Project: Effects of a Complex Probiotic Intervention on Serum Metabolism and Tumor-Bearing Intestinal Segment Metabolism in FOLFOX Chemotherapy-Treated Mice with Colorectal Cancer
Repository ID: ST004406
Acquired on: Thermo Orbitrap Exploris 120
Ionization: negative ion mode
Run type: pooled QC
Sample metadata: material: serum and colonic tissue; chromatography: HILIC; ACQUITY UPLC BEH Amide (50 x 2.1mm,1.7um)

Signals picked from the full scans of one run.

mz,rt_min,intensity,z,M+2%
90.955,0.64,4.6e5,-,-
672.494,0.64,4.3e5,1,-
958.570,0.64,4.2e5,1,-
467.277,0.64,4.1e5,-,-
307.093,0.64,3.6e5,-,-
293.095,0.64,3.1e5,-,-
802.553,0.64,2.8e5,-,-
90.842,0.64,2.6e5,-,-
502.291,0.64,2.5e5,-,-
820.184,0.64,2.1e5,1,-
149.009,0.64,1.9e5,-,-
401.239,0.64,1.8e5,-,-
310.282,0.64,1.6e5,-,-
169.086,0.64,1.6e5,-,-
329.232,0.65,1.8e6,1,-
953.549,0.65,6.3e5,-,-
387.193,0.65,5.1e5,-,-
946.561,0.65,3.8e5,1,-
948.577,0.65,3.4e5,-,-
891.569,0.65,2.5e5,-,-
271.205,0.65,2.3e5,-,-
505.255,0.65,2.1e5,-,-
703.439,0.65,2.0e5,-,-
889.553,0.65,1.8e5,-,-
821.561,0.66,1.1e6,-,-
804.568,0.66,4.5e5,1,-
475.198,0.66,3.6e5,-,-
446.237,0.66,3.1e5,-,-
324.216,0.66,2.5e5,-,-
87.840,0.66,1.8e5,-,-
241.045,0.66,1.6e5,-,-
159.102,0.67,1.5e6,-,-
383.242,0.67,9.6e5,-,-
157.086,0.67,8.4e5,-,-
133.050,0.67,3.6e5,-,-
776.578,0.67,3.5e5,1,-
634.865,0.67,2.2e5,-,-
122.980,0.67,2.0e5,-,-
263.042,0.67,1.7e5,-,-
227.066,0.68,1.9e6,-,-
525.232,0.68,8.9e5,1,-
287.087,0.68,8.4e5,-,-
290.061,0.68,8.2e5,-,-
281.239,0.68,5.3e5,-,-
119.036,0.68,5.3e5,-,-
161.081,0.68,2.6e5,-,-
411.273,0.68,2.2e5,-,-
907.569,0.68,2.2e5,-,-
256.579,0.68,1.8e5,-,-
714.505,0.69,1.9e6,1,-
716.520,0.69,1.2e6,1,-
819.548,0.69,1.2e6,1,-
494.273,0.69,9.5e5,1,-
98.024,0.69,8.4e5,-,-
472.290,0.69,6.2e5,1,-
822.566,0.69,5.5e5,-,-
239.128,0.69,4.2e5,-,-
933.584,0.69,4.1e5,-,-
294.045,0.69,3.4e5,-,-
688.490,0.69,3.3e5,-,-
392.227,0.69,2.8e5,-,-
191.013,0.69,2.2e5,-,-
103.035,0.69,2.2e5,-,-
350.144,0.69,2.1e5,-,-
546.318,0.69,1.9e5,-,-
318.129,0.69,1.9e5,-,-
297.152,0.69,1.7e5,-,-
151.060,0.70,1.6e6,-,-
389.268,0.70,1.5e6,1,-
793.534,0.70,5.6e5,1,-
315.082,0.70,4.7e5,-,-
439.231,0.70,4.6e5,-,-
470.274,0.70,4.5e5,-,-
931.572,0.70,4.2e5,-,-
287.221,0.70,3.7e5,-,-
449.289,0.70,3.5e5,-,-
778.555,0.70,3.5e5,-,-
712.489,0.70,3.0e5,-,-
446.274,0.70,2.9e5,-,-
221.130,0.70,2.9e5,-,-
580.311,0.70,2.6e5,-,-
518.272,0.70,2.6e5,-,-
152.986,0.70,2.4e5,-,-
474.305,0.70,2.3e5,-,-
257.174,0.70,2.3e5,-,-
455.263,0.70,2.2e5,-,-
191.001,0.70,1.8e5,-,-
700.330,0.70,1.7e5,-,-
228.204,0.70,1.6e5,-,-
297.242,0.70,1.5e5,-,-
367.098,0.72,1.3e6,-,-
279.079,0.72,9.4e5,-,-
225.112,0.72,6.8e5,-,-
256.076,0.72,5.4e5,-,-
381.124,0.72,3.9e5,-,-
397.258,0.72,3.8e5,-,-
322.113,0.72,3.5e5,-,-
921.580,0.72,2.8e5,-,-
297.065,0.72,2.6e5,-,-
923.593,0.72,2.3e5,-,-
122.981,0.72,2.3e5,-,-
146.024,0.72,2.3e5,-,-
122.970,0.72,2.2e5,-,-
922.567,0.72,2.1e5,-,-
295.029,0.72,1.8e5,-,-
357.263,0.72,1.6e5,-,-
511.302,0.73,1.6e6,1,-
764.546,0.73,7.1e5,-,-
846.576,0.73,6.7e5,1,-
293.050,0.73,6.4e5,-,-
543.241,0.73,5.5e5,1,-
947.597,0.73,5.2e5,1,-
905.550,0.73,4.8e5,-,-
701.312,0.73,4.3e5,-,-
795.545,0.73,4.3e5,1,-
296.991,0.73,3.9e5,-,-
192.039,0.73,2.8e5,-,-
906.532,0.73,2.8e5,-,-
209.011,0.73,2.5e5,-,-
908.545,0.73,2.3e5,-,-
870.581,0.73,1.8e5,-,-
872.597,0.73,1.7e5,-,-
280.066,0.73,1.6e5,-,-
932.544,0.73,1.5e5,-,-
177.040,0.74,1.8e6,-,-
205.028,0.74,1.3e6,-,-
118.014,0.74,1.3e6,-,-
91.055,0.74,1.0e6,-,-
135.044,0.74,6.3e5,-,-
433.217,0.74,6.1e5,-,-
949.612,0.74,4.9e5,1,-
930.577,0.74,4.3e5,-,-
260.040,0.74,3.9e5,-,-
932.591,0.74,3.8e5,-,-
416.191,0.74,3.5e5,-,-
470.122,0.74,3.3e5,-,-
471.106,0.74,3.2e5,-,-
175.012,0.74,2.8e5,-,-
934.566,0.74,2.6e5,-,-
320.097,0.74,2.6e5,-,-
364.037,0.74,2.2e5,-,-
477.246,0.74,2.2e5,-,-
473.273,0.74,1.9e5,-,-
975.624,0.74,1.7e5,-,-
329.028,0.74,1.6e5,-,-
250.056,0.75,1.1e6,-,-
130.014,0.75,8.9e5,-,-
162.040,0.75,6.0e5,-,-
249.062,0.75,5.9e5,-,-
314.017,0.75,5.4e5,-,-
495.256,0.75,3.8e5,-,-
210.016,0.75,3.6e5,-,-
699.295,0.75,3.5e5,-,-
500.292,0.75,3.2e5,-,-
326.087,0.75,2.9e5,-,-
513.200,0.75,2.4e5,-,-
114.936,0.75,2.2e5,-,-
154.014,0.75,2.2e5,-,-
537.287,0.75,2.0e5,-,-
372.059,0.75,1.5e5,-,-
87.045,0.76,9.0e5,-,-
211.133,0.76,5.0e5,-,-
674.314,0.76,4.2e5,-,-
128.035,0.76,3.8e5,-,-
363.066,0.76,3.8e5,-,-
80.965,0.76,3.0e5,-,-
363.049,0.76,2.2e5,-,-
339.038,0.76,1.9e5,-,-
120.020,0.76,1.8e5,-,-
1011.577,0.76,1.7e5,-,-
338.053,0.76,1.7e5,-,-
85.029,0.77,1.8e6,-,-
191.038,0.77,1.6e6,-,-
145.014,0.77,1.2e6,-,-
172.024,0.77,7.0e5,-,-
175.024,0.77,6.7e5,-,-
83.025,0.77,6.6e5,-,-
170.996,0.77,4.3e5,-,-
112.003,0.77,4.1e5,-,-
169.011,0.77,4.1e5,-,-
120.979,0.77,2.1e5,-,-
209.988,0.77,2.0e5,-,-
190.050,0.77,1.6e5,-,-
1013.590,0.77,1.5e5,1,-
481.255,0.78,5.2e5,-,-
366.038,0.78,5.1e5,-,-
346.040,0.78,3.9e5,-,-
316.005,0.78,3.0e5,-,-
171.986,0.78,2.1e5,-,-
197.006,0.78,2.0e5,-,-
210.043,0.78,1.8e5,-,-
97.004,0.79,4.8e5,-,-
238.008,0.79,3.6e5,-,-
283.005,0.79,1.9e5,-,-
209.006,0.79,1.9e5,-,-
206.031,0.79,1.6e5,-,-
88.004,0.80,1.1e6,-,-
83.013,0.80,8.7e5,-,-
375.183,0.80,2.9e5,-,-
351.092,0.80,2.1e5,-,-
703.327,0.80,1.9e5,-,-
308.985,0.80,1.6e5,-,-
271.041,0.80,1.5e5,-,-
415.178,0.81,1.2e6,-,-
469.224,0.81,5.9e5,-,-
393.226,0.81,4.3e5,-,-
72.993,0.81,3.5e5,-,-
82.954,0.81,2.5e5,-,-
251.040,0.81,2.3e5,-,-
254.000,0.81,2.2e5,-,-
468.258,0.81,2.1e5,-,-
88.048,0.83,1.3e6,-,-
465.283,0.83,7.6e5,-,-
381.029,0.83,7.3e5,1,-
148.040,0.83,6.0e5,-,-
413.162,0.83,5.4e5,-,-
143.071,0.83,3.4e5,-,-
668.302,0.83,2.6e5,-,-
596.305,0.83,2.0e5,-,-
545.257,0.83,1.8e5,-,-
367.039,0.83,1.7e5,-,-
383.045,0.84,1.5e6,1,-
389.057,0.84,1.1e6,1,-
567.297,0.84,9.8e5,-,-
485.219,0.84,8.1e5,-,-
198.028,0.84,8.1e5,-,-
130.022,0.84,7.9e5,-,-
405.263,0.84,4.0e5,-,-
561.253,0.84,2.6e5,-,-
410.055,0.84,2.5e5,-,-
426.029,0.84,2.4e5,-,-
145.086,0.84,2.2e5,-,-
275.040,0.84,2.2e5,-,-
259.028,0.84,1.9e5,-,-
272.943,0.84,1.7e5,-,-
161.045,0.84,1.6e5,-,-
116.928,0.85,1.8e6,-,-
154.025,0.85,9.3e5,-,-
183.015,0.85,7.0e5,-,-
417.051,0.85,6.8e5,-,-
393.028,0.85,6.2e5,-,-
290.944,0.85,6.1e5,-,-
330.012,0.85,5.1e5,-,-
297.982,0.85,4.6e5,-,-
433.024,0.85,4.5e5,-,-
369.006,0.85,4.0e5,-,-
331.053,0.85,3.4e5,-,-
181.011,0.85,3.3e5,-,-
307.028,0.85,3.1e5,-,-
409.002,0.85,2.9e5,-,-
287.006,0.85,2.5e5,-,-
502.141,0.85,2.3e5,-,-
305.012,0.85,2.2e5,-,-
174.991,0.85,2.2e5,-,-
121.999,0.85,2.1e5,-,-
384.980,0.85,2.1e5,-,-
114.935,0.85,2.0e5,-,-
290.050,0.85,1.6e5,-,-
272.933,0.85,1.6e5,-,-
289.030,0.85,1.6e5,-,-
270.945,0.85,1.5e5,-,-
282.008,0.86,9.3e5,-,-
663.266,0.86,8.6e5,1,-
645.256,0.86,3.5e5,-,-
386.032,0.86,3.0e5,-,-
138.970,0.86,2.9e5,-,-
95.025,0.86,2.8e5,-,-
358.005,0.86,2.5e5,-,-
321.081,0.86,2.4e5,-,-
112.012,0.86,2.3e5,-,-
312.002,0.86,2.2e5,-,-
280.029,0.86,2.1e5,-,-
402.006,0.86,1.9e5,-,-
94.029,0.86,1.9e5,-,-
292.030,0.86,1.9e5,-,-
337.039,0.86,1.9e5,-,-
333.008,0.86,1.9e5,-,-
381.263,0.87,3.0e5,-,-
431.092,0.87,2.7e5,-,-
97.040,0.87,2.5e5,-,-
248.034,0.87,1.8e5,-,-
222.963,0.87,1.8e5,-,-
258.024,0.88,1.6e6,-,-
675.296,0.88,1.6e6,1,-
257.077,0.88,1.2e6,-,-
331.248,0.88,6.9e5,-,-
324.073,0.88,6.8e5,-,-
320.072,0.88,6.5e5,-,-
432.222,0.88,5.0e5,-,-
673.281,0.88,3.0e5,-,-
147.066,0.88,2.9e5,-,-
330.235,0.88,2.4e5,-,-
428.085,0.88,2.4e5,-,-
671.302,0.88,2.2e5,-,-
355.065,0.88,2.2e5,-,-
503.247,0.88,1.9e5,-,-
521.257,0.88,1.9e5,-,-
253.991,0.88,1.5e5,-,-
195.065,0.89,1.9e6,1,-
454.279,0.89,1.5e6,1,-
783.575,0.89,1.2e6,-,-
451.304,0.89,9.9e5,-,-
541.336,0.89,9.0e5,1,-
476.261,0.89,8.9e5,1,-
473.288,0.89,8.8e5,-,-
587.282,0.89,8.3e5,1,-
479.299,0.89,7.5e5,-,-
492.235,0.89,6.7e5,1,-
84.009,0.89,6.5e5,-,-
489.259,0.89,6.3e5,-,-
376.305,0.89,6.1e5,-,-
603.252,0.89,5.8e5,1,-
427.260,0.89,4.5e5,-,-
569.331,0.89,4.2e5,-,-
476.300,0.89,3.8e5,-,-
204.066,0.89,3.6e5,-,-
604.307,0.89,3.1e5,-,-
117.928,0.89,2.5e5,-,-
568.250,0.89,2.4e5,-,-
152.082,0.89,2.2e5,-,-
620.282,0.89,2.0e5,-,-
114.935,0.89,1.8e5,-,-
422.188,0.89,1.6e5,-,-
291.071,0.89,1.6e5,-,-
149.027,0.89,1.6e5,-,-
485.200,0.89,1.5e5,-,-
575.267,0.90,1.8e6,1,-
574.284,0.90,1.4e6,-,-
275.051,0.90,1.3e6,1,-
557.258,0.90,1.1e6,1,-
446.238,0.90,9.7e5,1,-
497.287,0.90,4.7e5,-,-
775.534,0.90,2.7e5,-,-
308.098,0.90,2.1e5,-,-
484.194,0.90,1.9e5,-,-
237.060,0.90,1.6e5,-,-
117.055,0.91,1.9e6,-,-
271.074,0.91,5.0e5,-,-
465.245,0.91,3.8e5,-,-
468.220,0.91,2.9e5,-,-
309.081,0.91,2.7e5,-,-
579.240,0.91,2.6e5,-,-
481.220,0.91,2.5e5,-,-
323.087,0.91,2.4e5,-,-
282.028,0.91,1.8e5,-,-
595.211,0.91,1.8e5,-,-
392.227,0.91,1.6e5,-,-
212.017,0.91,1.5e5,-,-
329.232,0.92,1.2e6,-,-
281.088,0.92,2.0e5,-,-
156.066,0.92,1.8e5,-,-
90.027,0.92,1.7e5,-,-
479.230,0.92,1.7e5,-,-
254.000,0.94,2.1e5,-,-
584.222,0.94,1.7e5,-,-
121.065,0.95,2.6e5,-,-
72.009,0.95,2.6e5,-,-
187.037,0.95,1.8e5,-,-
183.986,0.95,1.7e5,-,-
235.973,0.95,1.6e5,-,-
351.055,0.95,1.6e5,-,-
247.058,0.96,2.7e5,-,-
361.052,0.96,2.3e5,-,-
159.965,0.96,2.0e5,-,-
366.132,0.96,2.0e5,-,-
203.011,0.96,1.9e5,-,-
287.610,0.96,1.8e5,-,-
761.579,0.96,1.8e5,-,-
257.986,0.96,1.8e5,-,-
356.097,0.96,1.6e5,-,-
112.015,0.96,1.5e5,-,-
202.071,0.97,1.8e6,1,-
113.024,0.97,1.1e6,-,-
143.991,0.97,4.2e5,-,-
272.038,0.97,3.8e5,-,-
376.087,0.97,3.7e5,-,-
255.011,0.97,3.6e5,-,-
262.092,0.97,3.5e5,-,-
207.952,0.97,2.1e5,-,-
340.088,0.97,1.9e5,-,-
194.990,0.97,1.5e5,-,-
315.107,0.97,1.5e5,-,-
156.990,0.98,1.7e6,1,8
155.001,0.98,1.2e6,-,-
131.034,0.98,8.9e5,-,-
265.066,0.98,5.4e5,-,-
159.029,0.98,3.6e5,-,-
114.019,0.98,3.6e5,-,-
144.030,0.98,3.2e5,-,-
323.061,0.98,2.6e5,-,-
196.985,0.98,2.5e5,-,-
288.011,0.98,1.9e5,-,-
270.985,0.98,1.8e5,-,-
199.959,0.98,1.7e5,-,-
375.183,0.98,1.6e5,-,-
469.224,0.98,1.5e5,-,-
146.965,0.99,1.8e6,-,-
413.056,0.99,3.4e5,-,-
212.040,0.99,2.3e5,-,-
217.002,1.00,9.9e5,-,-
